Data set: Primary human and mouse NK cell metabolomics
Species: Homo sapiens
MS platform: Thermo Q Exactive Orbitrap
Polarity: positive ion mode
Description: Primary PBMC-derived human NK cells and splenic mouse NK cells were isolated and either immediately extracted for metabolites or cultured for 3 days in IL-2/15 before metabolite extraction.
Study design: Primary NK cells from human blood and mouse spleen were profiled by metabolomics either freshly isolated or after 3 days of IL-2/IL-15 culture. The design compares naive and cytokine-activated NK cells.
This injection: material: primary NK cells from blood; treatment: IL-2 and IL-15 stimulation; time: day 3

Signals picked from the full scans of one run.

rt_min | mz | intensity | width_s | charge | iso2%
10.71 | 291.975 | 2.8e4 | 13 | - | -
10.71 | 207.061 | 2.7e4 | 13 | - | -
10.71 | 184.045 | 2.4e4 | 13 | - | -
10.71 | 466.013 | 2.2e4 | 19 | - | -
10.71 | 189.024 | 2.2e4 | 13 | - | -
10.71 | 168.050 | 2.0e4 | 13 | - | -
10.71 | 126.091 | 2.0e4 | 90 | - | -
10.71 | 210.025 | 2.0e4 | 13 | - | -
10.71 | 238.019 | 1.8e4 | 16 | - | -
10.71 | 124.024 | 1.7e4 | 16 | - | -
10.71 | 312.979 | 1.7e4 | 23 | - | -
10.71 | 228.035 | 1.7e4 | 13 | - | -
10.71 | 450.980 | 1.6e4 | 16 | - | -
10.71 | 186.221 | 1.3e4 | 97 | - | -
10.71 | 426.090 | 1.3e4 | 16 | - | -
10.71 | 181.082 | 1.1e4 | 13 | - | -
10.71 | 450.993 | 1.1e4 | 19 | - | -
10.71 | 176.092 | 9.8e3 | 94 | - | -
10.71 | 248.991 | 9.3e3 | 23 | - | -
10.71 | 116.962 | 9.0e3 | 132 | - | -
10.71 | 135.117 | 8.6e3 | 129 | - | -
10.71 | 212.164 | 7.8e3 | 135 | - | -
10.71 | 405.198 | 7.8e3 | 19 | - | -
10.71 | 213.123 | 6.8e3 | 98 | - | -
10.71 | 393.285 | 6.1e3 | 64 | - | -
10.76 | 236.998 | 1.1e5 | 43 | 1 | -
10.76 | 278.011 | 7.1e4 | 36 | 1 | 13
10.76 | 125.071 | 1.6e4 | 373 | - | -
10.76 | 112.116 | 1.1e4 | 52 | - | -
10.76 | 137.096 | 1.0e4 | 166 | - | -
10.76 | 109.065 | 8.7e3 | 36 | - | -
10.76 | 151.096 | 7.8e3 | 64 | - | -
10.76 | 276.977 | 7.7e3 | 54 | - | -
10.76 | 180.044 | 7.5e3 | 61 | - | -
10.82 | 299.993 | 1.5e4 | 54 | - | -
10.82 | 334.961 | 1.3e4 | 44 | - | -
10.88 | 341.155 | 3.3e4 | 20 | - | -
10.88 | 251.123 | 1.8e4 | 20 | - | -
10.88 | 189.134 | 1.0e4 | 13 | - | -
10.88 | 298.959 | 7.4e3 | 48 | - | -
10.88 | 98.097 | 6.5e3 | 45 | - | -
10.93 | 139.086 | 5.0e3 | 35 | - | -
10.93 | 204.086 | 4.4e3 | 24 | - | -
11.04 | 161.128 | 3.3e4 | 17 | - | -
11.04 | 285.180 | 4.9e3 | 14 | - | -
11.04 | 433.330 | 4.6e3 | 35 | - | -
11.10 | 383.398 | 5.6e4 | 28 | 1 | -
11.10 | 428.274 | 4.7e4 | 24 | 1 | -
11.10 | 431.383 | 4.3e4 | 28 | 1 | -
11.10 | 322.992 | 3.0e4 | 35 | - | -
11.10 | 505.959 | 2.5e4 | 17 | - | -
11.10 | 284.196 | 2.2e4 | 24 | - | -
11.10 | 483.991 | 2.2e4 | 21 | - | -
11.10 | 339.263 | 2.1e4 | 28 | - | -
11.10 | 362.984 | 1.2e4 | 42 | - | -
11.10 | 257.153 | 1.1e4 | 17 | - | -
11.10 | 398.264 | 9.7e3 | 21 | - | -
11.10 | 527.941 | 6.4e3 | 14 | - | -
11.10 | 358.232 | 5.0e3 | 14 | - | -
11.10 | 151.086 | 4.4e3 | 21 | - | -
11.10 | 384.966 | 4.1e3 | 17 | - | -
11.10 | 84.081 | 3.6e3 | 17 | - | -
11.16 | 258.980 | 1.6e4 | 44 | - | -
11.16 | 460.268 | 5.6e3 | 17 | - | -
11.22 | 112.108 | 9.7e3 | 62 | - | -
11.22 | 274.944 | 5.7e3 | 42 | - | -
11.22 | 124.044 | 5.6e3 | 42 | - | -
11.22 | 777.182 | 5.0e3 | 28 | - | -
11.22 | 102.022 | 4.8e3 | 24 | - | -
11.22 | 157.988 | 4.5e3 | 31 | - | -
11.22 | 290.268 | 4.3e3 | 17 | - | -
11.28 | 122.006 | 1.4e4 | 72 | - | -
11.28 | 166.046 | 7.5e3 | 61 | - | -
11.28 | 181.158 | 6.0e3 | 28 | - | -
11.28 | 143.030 | 4.2e3 | 21 | - | -
11.28 | 224.127 | 4.1e3 | 32 | - | -
11.34 | 137.071 | 4.2e4 | 18 | - | -
11.34 | 124.041 | 1.6e4 | 189 | - | -
11.34 | 144.927 | 1.3e4 | 38 | - | -
11.34 | 168.096 | 7.5e3 | 31 | - | -
11.34 | 161.980 | 6.9e3 | 52 | - | -
11.34 | 280.934 | 5.5e3 | 34 | - | -
11.34 | 181.031 | 5.2e3 | 35 | - | -
11.34 | 536.163 | 5.1e3 | 35 | - | -
11.34 | 313.982 | 5.0e3 | 31 | - | -
11.34 | 200.201 | 4.9e3 | 38 | - | -
11.34 | 168.946 | 4.8e3 | 24 | - | -
11.34 | 163.033 | 4.5e3 | 21 | - | -
11.34 | 177.958 | 4.5e3 | 35 | - | -
11.39 | 186.944 | 2.1e4 | 32 | - | -
11.39 | 244.932 | 9.9e3 | 42 | - | -
11.39 | 202.921 | 9.5e3 | 35 | - | -
11.39 | 112.109 | 9.1e3 | 31 | - | -
11.39 | 136.950 | 8.0e3 | 35 | - | -
11.39 | 274.056 | 7.3e3 | 42 | - | -
11.39 | 304.899 | 5.0e3 | 31 | - | -
11.39 | 155.982 | 4.9e3 | 35 | - | -
11.46 | 203.006 | 1.4e4 | 45 | - | -
11.46 | 179.990 | 1.3e4 | 49 | - | -
11.46 | 202.068 | 1.1e4 | 25 | - | -
11.46 | 120.972 | 1.0e4 | 38 | - | -
11.46 | 165.067 | 9.1e3 | 106 | - | -
11.46 | 381.296 | 8.8e3 | 18 | - | -
11.46 | 201.972 | 7.8e3 | 42 | - | -
11.46 | 220.925 | 7.5e3 | 32 | - | -
11.46 | 318.938 | 7.4e3 | 42 | - | -
11.46 | 261.121 | 7.1e3 | 14 | - | -
11.46 | 222.920 | 6.3e3 | 35 | - | -
11.46 | 266.914 | 5.9e3 | 35 | - | -
11.46 | 135.080 | 5.6e3 | 28 | - | -
11.46 | 105.074 | 5.4e3 | 24 | - | -
11.46 | 182.928 | 4.3e3 | 28 | - | -
11.51 | 128.953 | 1.1e5 | 45 | - | -
11.51 | 164.930 | 2.6e4 | 45 | - | -
11.51 | 193.094 | 2.3e4 | 28 | - | -
11.51 | 203.052 | 1.4e4 | 21 | - | -
11.51 | 162.929 | 1.3e4 | 35 | - | -
11.51 | 405.199 | 1.2e4 | 31 | - | -
11.51 | 96.958 | 1.1e4 | 42 | - | -
11.51 | 275.090 | 9.1e3 | 69 | - | -
11.51 | 360.323 | 8.7e3 | 18 | - | -
11.51 | 96.064 | 5.6e3 | 45 | - | -
11.51 | 157.080 | 5.2e3 | 42 | - | -
11.51 | 213.159 | 4.9e3 | 32 | - | -
11.51 | 198.906 | 4.8e3 | 35 | - | -
11.51 | 114.955 | 4.6e3 | 24 | - | -
11.51 | 142.938 | 4.3e3 | 24 | - | -
11.51 | 200.939 | 4.2e3 | 28 | - | -
11.51 | 145.069 | 3.7e3 | 14 | - | -
11.57 | 120.024 | 9.2e3 | 72 | - | -
11.57 | 340.357 | 6.9e3 | 25 | - | -
11.57 | 190.050 | 5.3e3 | 25 | - | -
11.63 | 236.072 | 2.0e4 | 48 | - | -
11.63 | 212.114 | 9.6e3 | 24 | - | -
11.63 | 112.116 | 8.4e3 | 27 | - | -
11.63 | 195.122 | 8.0e3 | 31 | - | -
11.68 | 112.076 | 4.4e4 | 10 | - | -
11.68 | 612.908 | 2.2e4 | 20 | - | -
11.68 | 715.058 | 1.7e4 | 34 | - | -
11.68 | 952.744 | 1.5e4 | 24 | - | -
11.68 | 212.078 | 1.3e4 | 38 | - | -
11.68 | 779.972 | 1.1e4 | 31 | - | -
11.68 | 127.087 | 1.1e4 | 200 | - | -
11.68 | 185.076 | 1.1e4 | 20 | - | -
11.68 | 237.195 | 1.1e4 | 152 | - | -
11.68 | 139.075 | 6.8e3 | 122 | - | -
11.68 | 196.080 | 6.7e3 | 34 | - | -
11.74 | 523.997 | 8.7e4 | 17 | - | -
11.74 | 88.076 | 8.2e4 | 44 | - | -
11.74 | 315.187 | 8.0e4 | 17 | 1 | -
11.74 | 545.965 | 7.2e4 | 24 | 1 | 20
11.74 | 191.102 | 6.8e4 | 17 | - | -
11.74 | 359.163 | 6.5e4 | 17 | - | -
11.74 | 213.094 | 6.3e4 | 67 | - | -
11.74 | 714.641 | 5.9e4 | 48 | - | -
11.74 | 337.169 | 5.8e4 | 17 | 1 | -
11.74 | 101.108 | 4.5e4 | 17 | - | -
11.74 | 659.746 | 4.5e4 | 40 | - | -
11.74 | 293.218 | 4.2e4 | 13 | - | -
11.74 | 659.824 | 4.2e4 | 24 | - | -
11.74 | 423.182 | 3.4e4 | 24 | - | -
11.74 | 692.070 | 3.4e4 | 17 | 1 | -
11.74 | 563.976 | 3.4e4 | 20 | - | -
11.74 | 670.102 | 2.4e4 | 17 | - | -
11.74 | 207.050 | 2.1e4 | 17 | - | -
11.74 | 331.165 | 2.0e4 | 13 | - | -
11.74 | 714.391 | 1.8e4 | 20 | - | -
11.74 | 361.108 | 1.8e4 | 20 | - | -
11.74 | 187.092 | 1.3e4 | 17 | - | -
11.74 | 315.200 | 1.3e4 | 13 | - | -
11.74 | 125.096 | 1.3e4 | 169 | - | -
11.74 | 331.989 | 1.1e4 | 20 | - | -
11.74 | 289.053 | 1.1e4 | 17 | - | -
11.74 | 612.980 | 9.7e3 | 27 | - | -
11.74 | 380.171 | 9.5e3 | 17 | - | -
11.74 | 159.113 | 9.2e3 | 155 | - | -
11.74 | 85.065 | 9.2e3 | 24 | - | -
11.74 | 211.072 | 8.9e3 | 20 | - | -
11.74 | 124.076 | 6.8e3 | 69 | - | -
11.74 | 183.138 | 6.7e3 | 37 | - | -
11.80 | 210.108 | 7.7e4 | 24 | - | -
11.80 | 212.103 | 7.5e4 | 34 | - | -
11.80 | 147.117 | 5.3e4 | 17 | - | -
11.80 | 779.518 | 4.3e4 | 30 | - | -
11.80 | 714.474 | 3.7e4 | 23 | 3 | -
11.80 | 779.608 | 3.7e4 | 37 | - | -
11.80 | 185.068 | 3.6e4 | 17 | - | -
11.80 | 659.978 | 3.1e4 | 17 | - | -
11.80 | 226.086 | 2.7e4 | 24 | - | -
11.80 | 952.408 | 2.7e4 | 24 | - | -
11.80 | 857.569 | 2.6e4 | 44 | - | -
11.80 | 225.052 | 2.5e4 | 27 | - | -
11.80 | 131.083 | 2.2e4 | 17 | - | -
11.80 | 353.146 | 2.0e4 | 13 | - | -
11.80 | 612.693 | 1.9e4 | 23 | - | -
11.80 | 952.519 | 1.7e4 | 34 | - | -
11.80 | 532.170 | 1.7e4 | 34 | - | -
11.80 | 257.149 | 1.6e4 | 249 | - | -
11.80 | 709.645 | 1.5e4 | 34 | - | -
11.80 | 273.068 | 1.5e4 | 20 | - | -
